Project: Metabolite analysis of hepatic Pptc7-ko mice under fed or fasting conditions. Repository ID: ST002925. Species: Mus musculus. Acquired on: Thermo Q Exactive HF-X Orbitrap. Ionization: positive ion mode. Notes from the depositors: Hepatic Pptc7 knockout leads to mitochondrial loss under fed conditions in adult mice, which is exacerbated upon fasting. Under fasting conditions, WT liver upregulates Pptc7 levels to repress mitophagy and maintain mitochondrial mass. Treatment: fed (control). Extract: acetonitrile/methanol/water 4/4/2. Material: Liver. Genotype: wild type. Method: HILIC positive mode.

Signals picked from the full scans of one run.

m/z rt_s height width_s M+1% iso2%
136.0616 7 1.3e7 27 5 -
114.0663 8 6.0e6 29 - -
105.0426 13 2.1e7 29 - -
124.0869 14 5.1e6 30 - -
663.4525 27 4.9e7 3 45 11
698.4977 27 2.7e7 2 44 -
681.4713 27 1.8e7 2 48 10
680.4788 27 5.4e6 3 - -
471.1043 27 4.7e7 2 21 61
670.4664 27 3.6e7 2 45 -
653.4401 27 3.1e7 2 42 -
405.2595 27 1.9e7 2 - -
531.2732 27 9.4e6 3 - -
675.4219 27 6.8e6 2 - -
371.1004 27 6.4e6 2 - -
475.0974 27 4.5e6 2 - -
216.1413 28 1.6e8 3 12 5
367.1501 28 1.6e8 2 20 8
232.1184 28 1.3e8 3 11 8
200.1640 28 2.9e7 2 - -
383.1270 28 2.8e7 2 - -
248.1132 28 2.6e7 2 12 8
389.2823 28 2.4e7 2 - -
361.1969 28 1.8e7 2 - -
411.2640 28 1.6e7 2 - -
383.1785 28 1.2e7 2 - -
427.2413 28 1.2e7 2 - -
188.0558 28 9.3e6 4 - -
144.9819 28 7.4e6 5 - -
204.0508 28 5.9e6 2 - -
164.0195 28 4.7e6 3 - -
264.0903 28 2.2e7 4 11 14
297.1953 28 2.0e7 2 - -
345.2197 28 1.7e7 2 - -
351.1730 28 1.6e7 3 - -
194.0089 28 1.5e7 7 - -
392.2532 28 1.1e7 2 - -
321.1654 28 1.0e7 2 - -
148.0246 28 7.2e6 3 - -
373.1551 28 6.8e6 2 - -
435.2166 28 6.6e6 3 - -
343.1471 28 6.2e6 2 - -
339.0647 28 5.9e6 2 - -
156.1380 28 4.7e6 4 - -
259.1687 28 4.5e6 4 - -
172.0786 29 1.5e7 3 12 -
327.1702 29 7.6e6 2 - -
305.1885 29 7.0e6 2 - -
489.3169 29 5.5e6 3 27 -
376.2588 29 4.9e9 3 23 3
393.2850 29 1.7e9 3 23 3
398.2404 29 5.3e8 4 22 3
414.2143 29 1.7e8 4 - -
768.5365 29 1.5e8 3 49 13
751.5101 29 1.5e8 3 48 12
323.0875 29 3.2e7 3 17 -
239.1174 29 2.4e7 2 17 -
434.3112 29 1.4e7 4 - -
132.0476 29 1.1e7 3 - -
376.7315 29 8.2e6 3 21 -
130.1589 29 7.9e6 5 - -
156.1016 29 7.0e6 3 - -
375.7798 29 6.4e6 3 - -
292.2015 29 6.1e6 3 - -
291.1922 29 4.7e6 3 - -
773.4919 30 1.8e8 4 49 12
338.3408 30 5.6e7 2 22 -
283.0563 30 4.3e7 2 10 9
421.3162 30 4.0e7 6 30 5
352.3201 30 3.1e7 2 28 -
789.4653 30 2.1e7 3 52 12
407.3008 30 2.0e7 5 23 -
291.9759 30 1.9e7 2 - -
284.2940 30 1.4e7 3 15 -
178.0317 30 1.3e7 3 11 -
234.1518 30 1.2e7 2 - -
116.0706 30 1.1e7 2 - -
354.3356 30 9.8e6 2 - -
485.2886 30 9.4e6 2 - -
446.2797 30 6.7e6 3 - -
447.2859 30 5.7e6 3 - -
448.2932 30 5.0e6 2 - -
823.5459 30 4.8e6 2 - -
256.2628 30 5.9e7 2 16 -
336.3252 30 2.9e7 2 23 -
394.3517 30 1.2e7 2 - -
291.2160 30 1.1e7 2 - -
399.3069 30 9.3e6 2 - -
313.1979 30 6.9e6 2 - -
374.4768 30 5.6e6 3 - -
242.1534 31 3.0e8 2 17 1
438.3778 31 4.0e7 3 25 -
443.3331 31 2.6e7 2 22 -
452.3939 31 9.9e6 2 - -
210.1272 31 8.1e6 2 - -
380.3358 31 8.0e6 2 - -
385.2910 31 7.6e6 2 - -
298.2735 31 7.3e6 2 - -
363.3098 31 7.0e6 2 - -
457.3481 31 6.3e6 2 - -
617.4051 31 5.6e6 3 - -
106.0653 31 5.5e6 3 - -
370.3314 31 4.4e6 3 - -
415.2106 32 2.0e9 3 27 4
432.2371 32 5.7e8 3 27 5
119.0855 32 4.2e8 3 11 -
437.1924 32 1.7e8 3 27 5
135.0802 32 1.2e8 3 10 -
281.1377 32 1.1e8 3 17 2
846.4405 32 9.8e7 3 52 18
453.1663 32 9.7e7 3 26 6
531.2730 32 8.1e7 2 - -
91.0546 32 4.1e7 3 8 -
107.0857 32 3.0e7 2 10 -
397.2000 32 2.5e7 3 - -
424.3622 32 2.2e7 2 21 -
295.1170 32 1.6e7 3 - -
132.0806 32 1.6e7 2 - -
118.0652 32 1.6e7 3 - -
851.3963 32 1.6e7 3 55 21
556.3045 32 1.4e7 2 - -
429.3174 32 1.2e7 2 - -
133.0645 32 1.1e7 4 - -
176.1066 32 1.1e7 3 - -
812.4440 32 1.0e7 3 47 -
104.0623 32 8.8e6 3 - -
263.1272 32 8.4e6 3 - -
421.3501 32 7.2e6 2 - -
117.0699 32 6.7e6 3 - -
350.3048 32 6.6e6 6 29 105
407.3360 32 6.0e6 2 - -
270.2421 32 5.6e6 3 - -
396.3306 32 5.0e6 2 - -
867.3685 32 4.8e6 3 - -
147.0649 32 4.7e6 3 - -
129.0545 32 4.7e6 3 - -
144.0806 32 4.5e6 3 - -
212.0194 32 2.0e8 3 10 9
459.2367 32 5.2e7 2 29 -
476.2632 32 4.9e7 2 29 -
482.4041 32 4.2e7 3 31 -
130.0650 32 2.0e7 2 - -
481.2189 32 1.6e7 2 22 -
487.3596 32 1.2e7 2 37 -
105.0701 32 1.0e7 3 - -
460.2682 32 8.2e6 4 19 -
239.2112 32 6.3e6 3 - -
256.0454 32 6.3e6 3 - -
446.2521 32 6.2e6 3 - -
548.2998 32 5.6e6 4 39 -
207.1588 33 3.1e8 2 10 -
224.1852 33 1.2e8 2 12 -
229.1407 33 8.3e7 2 9 -
151.0963 33 3.5e7 3 - -
468.3887 33 2.8e7 2 24 -
387.1793 33 1.4e7 2 - -
245.1145 33 1.4e7 2 - -
130.0862 33 1.2e7 2 - -
133.0858 33 1.0e7 3 - -
496.4199 33 9.0e6 2 - -
89.0601 33 8.3e6 2 - -
473.3438 33 7.6e6 2 - -
440.3572 33 7.2e6 2 - -
404.2059 33 5.9e6 2 - -
145.1221 33 4.5e6 2 - -
387.1923 33 3.4e7 2 22 -
526.4306 33 3.3e7 2 36 -
268.2113 33 1.8e7 2 - -
196.0424 33 1.0e7 2 - -
138.0912 33 8.0e6 2 - -
228.1955 33 6.8e6 3 - -
254.2473 33 5.5e6 4 20 -
449.3474 33 4.9e6 6 - -
251.1848 34 4.6e7 2 - -
512.4150 34 2.6e7 2 - -
273.1667 34 2.0e7 2 - -
334.3097 34 6.8e6 2 - -
386.3254 34 4.5e6 3 - -
570.4567 34 1.7e7 2 33 -
556.4411 34 9.6e6 2 - -
431.2056 34 5.5e6 2 - -
512.3367 34 4.9e6 2 - -
506.2742 35 4.9e7 2 - -
257.2219 35 3.7e7 2 - -
489.2476 35 3.5e7 2 - -
764.5212 35 2.6e7 2 - -
231.1046 35 2.5e7 2 - -
272.2579 35 1.7e7 2 - -
511.2296 35 1.7e7 3 28 -
114.0915 35 1.5e7 2 - -
272.0404 35 1.1e7 2 - -
627.5336 35 1.1e7 3 51 16
240.1954 35 1.0e7 2 - -
614.4828 35 9.5e6 2 - -
766.5339 35 8.2e6 3 - -
658.5089 35 7.8e6 2 - -
536.3891 35 7.1e6 2 47 -
558.4027 35 7.0e6 2 61 -
580.4151 35 6.1e6 2 - -
288.0176 35 5.5e6 2 - -
702.5350 35 5.4e6 2 - -
395.2419 35 5.1e6 2 - -
599.5025 35 4.8e6 3 37 -
602.4286 35 4.6e6 2 - -
167.1064 35 4.6e6 2 - -
480.2771 35 4.1e7 3 30 -
496.2710 35 1.6e7 2 28 -
498.2877 35 1.6e7 3 26 -
464.2826 35 1.3e7 2 31 -
514.2826 35 1.3e7 3 27 -
299.1484 35 1.2e7 3 17 -
531.3088 35 1.1e7 2 30 -
239.1484 35 1.0e7 6 11 -
365.1564 35 8.0e6 6 20 -
740.5209 35 6.0e6 3 - -
533.3248 36 2.1e7 4 29 -
462.2663 36 2.1e7 4 31 -
516.2987 36 9.9e6 3 27 -
321.1302 36 4.7e7 6 16 -
538.2803 36 9.8e6 4 31 6
305.1564 37 8.0e6 3 13 -
304.2992 37 4.8e6 7 26 -
261.1303 37 1.8e7 4 11 -
437.1926 38 6.0e7 6 27 -
290.2683 38 1.0e7 4 17 -
473.2637 38 5.3e6 8 35 -
337.1039 38 4.7e6 7 17 9
764.5210 39 1.8e7 12 49 -
806.5676 39 7.9e6 4 55 28
790.5362 39 7.4e6 7 45 -
104.9925 39 7.2e6 9 - -
460.2684 40 8.6e6 7 - -
537.2587 42 2.4e7 9 29 6
421.3164 42 5.0e6 10 - -
685.4342 47 5.0e6 18 47 12
245.1855 49 5.0e6 3 11 -
217.1043 51 4.2e7 5 8 -
316.2112 51 2.5e7 4 17 2
195.1224 51 1.9e7 4 8 -
173.0781 53 6.7e6 7 6 -
123.0554 53 1.2e9 5 7 -
261.1303 53 2.6e7 3 11 1
239.1484 53 2.1e7 4 11 1
164.0816 53 1.8e7 17 10 -
203.0886 53 1.6e7 10 9 -
256.1748 53 6.8e6 3 9 -
119.0604 53 4.5e6 3 - -
785.5000 54 9.5e6 5 74 -
124.0523 54 9.3e6 5 6 -
80.0499 54 4.7e6 17 - -
300.2010 55 5.8e6 3 17 -
305.1563 55 5.0e6 3 15 -
283.1744 55 4.5e6 3 13 -
365.1562 55 2.1e7 5 18 -
198.1275 57 6.8e8 6 16 1
573.3789 57 2.6e7 8 40 8
860.5724 57 1.7e7 8 59 20
612.3308 57 1.2e7 6 43 10
92.0579 57 6.2e6 6 - -
79.0217 57 4.8e6 5 - -
321.1301 58 1.7e8 4 16 2
619.2714 58 3.1e7 4 33 8
337.1039 58 1.8e7 4 17 6
135.0802 58 1.6e7 4 10 -
299.1482 58 1.6e7 3 15 -
132.0806 58 2.0e7 6 12 -
106.0653 58 1.3e7 6 8 -
165.0754 58 5.3e6 4 13 4
91.0546 59 8.4e7 6 - -
181.1008 59 1.3e7 6 14 -
153.0656 64 1.8e7 7 9 -
298.0963 65 2.0e7 5 10 -
156.1380 67 6.5e6 5 9 -
222.1154 70 1.6e7 9 9 4
124.0869 70 6.3e6 13 6 -
104.9925 70 4.5e6 36 - -
250.0930 70 3.4e7 10 10 1
203.0886 72 4.0e7 10 - -
146.9801 74 8.2e6 55 5 -
144.9819 77 1.9e7 56 5 -
69.0453 81 4.5e6 7 3 -
111.0555 84 9.7e6 31 - -
316.3204 84 5.3e6 17 21 -
288.2890 89 2.1e7 20 18 2
217.1365 103 4.8e6 27 13 -
124.0869 104 5.4e6 50 - -
245.2219 104 5.5e6 8 13 -
130.0862 104 4.8e6 12 7 -
148.0965 105 5.4e6 10 7 -
182.0843 107 1.1e7 9 7 5
245.1855 110 4.4e6 19 14 -
134.0810 115 1.3e7 9 5 -
192.1591 115 5.6e6 11 10 -
480.2769 116 6.6e6 18 31 -
147.0761 119 6.9e6 8 5 -
476.2998 119 1.4e7 10 30 5
136.0616 121 7.4e7 19 5 -
798.5063 123 4.4e6 17 55 16
233.0991 124 9.1e6 16 10 -
243.1824 126 1.5e7 5 30 -
330.3358 133 5.4e6 9 21 3
114.0663 133 4.9e6 68 - -
476.2998 134 1.8e7 5 30 5
930.5484 134 5.0e6 26 - -
102.0664 136 1.2e7 15 - -
302.3046 140 2.5e7 10 20 2
480.2768 142 6.0e6 24 - -
370.2943 143 5.4e6 11 26 3
210.0790 148 1.2e7 16 7 -
477.1752 149 1.1e7 10 20 3
290.2682 149 1.0e7 27 16 -
268.1035 149 2.4e8 22 10 1
274.2734 150 2.8e8 13 17 2
318.2995 158 4.5e7 11 20 2
246.2423 165 7.8e7 18 15 -
330.3359 168 4.9e6 12 22 3
302.3047 176 4.4e7 12 19 2
536.2644 178 4.5e6 32 - -
288.2890 182 1.6e7 12 18 -
212.1178 186 3.0e7 15 13 1
346.3308 186 5.8e6 13 25 -
274.2736 187 6.1e8 13 17 2
124.0869 191 5.2e6 85 - -
137.0456 191 8.0e7 23 6 -
159.0275 191 1.0e7 23 6 -
241.1906 191 4.6e6 21 13 -
318.2997 199 7.6e7 12 20 2
246.2425 202 2.4e8 14 15 1
230.0511 202 4.7e6 19 9 9
136.0616 206 6.1e6 174 - -
114.0664 209 8.5e7 24 - -
290.2684 210 2.3e7 14 - -
776.5111 210 5.5e6 15 54 15
218.2111 222 1.3e8 14 13 1
480.2771 224 4.5e6 39 - -
130.1589 227 3.4e7 41 - -
262.2371 229 8.1e6 17 16 1
212.1179 233 5.4e8 14 14 1
874.5628 233 1.2e7 15 60 19
213.1153 233 6.2e6 14 13 -
79.9902 234 4.5e6 127 - -
232.1184 237 1.4e7 11 12 -
230.2475 250 6.1e6 102 - -
174.1850 251 1.9e7 15 12 -
232.1183 269 4.7e6 11 13 10
130.1590 274 8.5e8 13 0 -
131.1622 274 8.0e7 13 0 -
792.6038 274 2.1e7 13 59 16
216.1412 277 6.7e6 11 11 5
289.2479 279 5.1e6 13 18 -
112.0507 290 5.3e6 20 4 -
254.1051 293 2.9e7 23 9 1
274.2734 293 1.5e7 17 17 2
276.0871 293 8.7e6 23 - -
174.1486 299 1.0e7 24 10 -
258.2786 299 4.7e6 14 17 -
329.2791 300 2.8e7 14 20 2
230.2475 313 5.1e7 14 15 -
663.4526 322 2.4e7 275 - -
172.0787 325 6.2e6 17 - -
202.2162 332 1.6e7 15 13 1
664.4560 342 1.1e7 231 - -
218.2111 342 4.9e7 16 13 1
112.0507 343 5.0e6 32 5 -
124.0869 346 5.7e6 147 7 -
289.2479 353 3.6e7 16 15 2
200.1641 354 9.1e6 17 11 -
170.0479 363 7.6e6 16 5 5
174.1850 366 7.0e6 18 12 -
202.1799 383 2.0e8 28 12 1
790.5361 383 6.1e6 28 46 -
261.1626 389 9.6e6 18 - -
132.0476 389 8.3e6 16 - -
172.0787 390 1.8e7 14 - -
318.2996 392 3.1e7 14 19 2
768.5522 393 8.5e6 23 47 14
786.5029 393 5.2e6 16 52 -
764.5212 394 2.7e7 16 46 24
740.5211 397 8.6e6 11 45 -
111.0918 401 4.6e6 21 - -
105.0426 404 1.9e7 152 - -
290.2683 405 9.6e6 10 17 -
304.2992 410 5.0e6 27 - -
104.9925 411 6.5e6 40 - -
716.5210 411 5.1e6 9 40 17
685.4343 414 4.4e6 33 51 -
138.1275 414 8.2e6 102 10 -
285.2166 415 5.7e7 10 16 2
302.1955 416 2.0e7 17 16 2
261.1626 416 6.5e6 12 14 4
291.0692 418 5.6e6 8 12 -
262.2371 419 4.9e6 7 18 -
221.1314 419 7.7e6 11 - -
204.0871 420 5.5e7 13 10 9
856.5799 420 6.7e6 7 49 -
854.5659 420 6.3e6 6 60 -
828.5495 421 2.7e7 8 47 -
627.5333 421 9.1e6 5 47 14
834.5983 423 6.6e7 7 51 20
830.5650 423 1.6e7 7 51 -
